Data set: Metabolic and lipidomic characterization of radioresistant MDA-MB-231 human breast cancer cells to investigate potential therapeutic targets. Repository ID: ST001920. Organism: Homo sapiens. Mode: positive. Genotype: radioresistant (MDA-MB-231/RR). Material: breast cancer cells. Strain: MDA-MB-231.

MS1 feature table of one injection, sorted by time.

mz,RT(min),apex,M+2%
895.2,0.49,2.9e4,-
806.2,0.49,2.4e4,-
814.7,0.49,2.4e4,-
1069.1,0.49,2.1e4,-
813.7,0.49,2.1e4,-
764.3,0.49,2.0e4,-
759.2,0.49,3.3e4,-
815.4,0.49,2.8e4,-
822.0,0.49,2.6e4,-
1041.5,0.49,2.4e4,-
590.8,0.49,2.3e4,-
746.6,0.49,2.2e4,-
617.0,0.49,2.2e4,-
639.0,0.49,2.2e4,-
1169.3,0.49,2.1e4,-
824.5,0.49,2.0e4,-
1038.0,0.49,1.9e4,-
703.6,0.50,3.2e4,-
627.4,0.50,3.0e4,-
785.0,0.50,3.0e4,-
606.9,0.50,2.6e4,-
577.2,0.50,2.3e4,-
824.3,0.50,2.2e4,-
795.9,0.50,2.1e4,-
1054.6,0.50,2.0e4,-
835.6,0.50,2.0e4,-
684.1,0.50,3.0e4,-
1014.8,0.50,2.9e4,-
591.8,0.50,2.1e4,-
778.0,0.50,1.9e4,-
1014.4,0.50,3.2e4,-
480.6,0.50,2.0e4,-
793.4,0.50,1.9e4,-
806.9,0.50,1.9e4,-
790.0,0.50,3.2e4,-
576.8,0.50,3.1e4,-
808.2,0.50,2.2e4,-
616.4,0.50,1.9e4,-
734.5,0.50,2.9e4,-
796.6,0.50,2.6e4,-
1055.0,0.50,2.2e4,-
683.8,0.50,2.1e4,-
638.7,0.50,1.9e4,-
780.5,0.50,1.9e4,-
576.5,0.51,3.2e4,-
591.1,0.51,2.8e4,-
687.5,0.51,2.5e4,-
1033.6,0.51,2.3e4,-
718.5,0.51,2.1e4,-
776.4,0.51,1.9e4,-
776.6,0.51,3.0e4,-
685.1,0.51,2.5e4,-
591.7,0.51,2.2e4,-
721.7,0.51,2.2e4,-
640.0,0.51,1.9e4,-
842.9,0.51,1.9e4,-
626.8,0.51,3.1e4,-
822.8,0.51,3.0e4,-
1168.2,0.51,2.5e4,-
702.9,0.51,2.2e4,-
531.9,0.51,2.2e4,-
628.9,0.51,2.2e4,-
794.4,0.51,2.1e4,-
1038.3,0.51,2.0e4,-
580.7,0.51,1.9e4,-
632.6,0.51,1.9e4,-
789.8,0.51,2.8e4,-
703.6,0.51,2.6e4,-
834.6,0.51,2.3e4,-
613.9,0.51,2.0e4,-
790.2,0.51,2.7e4,-
782.3,0.51,2.3e4,-
617.3,0.51,2.2e4,-
1019.0,0.51,2.1e4,-
959.8,0.51,2.1e4,-
598.6,0.51,2.0e4,-
778.3,0.51,2.0e4,-
812.0,0.51,1.9e4,-
782.6,0.52,2.9e4,-
641.5,0.52,2.2e4,-
817.9,0.52,3.9e4,-
985.4,0.52,3.4e4,-
785.7,0.52,3.4e4,-
799.2,0.52,3.3e4,-
612.9,0.52,2.6e4,-
746.8,0.52,2.4e4,-
824.8,0.52,2.3e4,-
1008.1,0.52,2.3e4,-
597.1,0.52,2.2e4,-
600.7,0.52,2.1e4,-
523.1,0.52,2.0e4,-
706.7,0.52,2.0e4,-
563.7,0.52,1.8e4,-
800.0,0.52,3.3e4,-
579.1,0.52,3.1e4,-
812.8,0.52,2.1e4,-
775.7,0.52,2.1e4,-
702.6,0.52,2.0e4,-
805.2,0.52,3.2e4,-
777.1,0.52,2.3e4,-
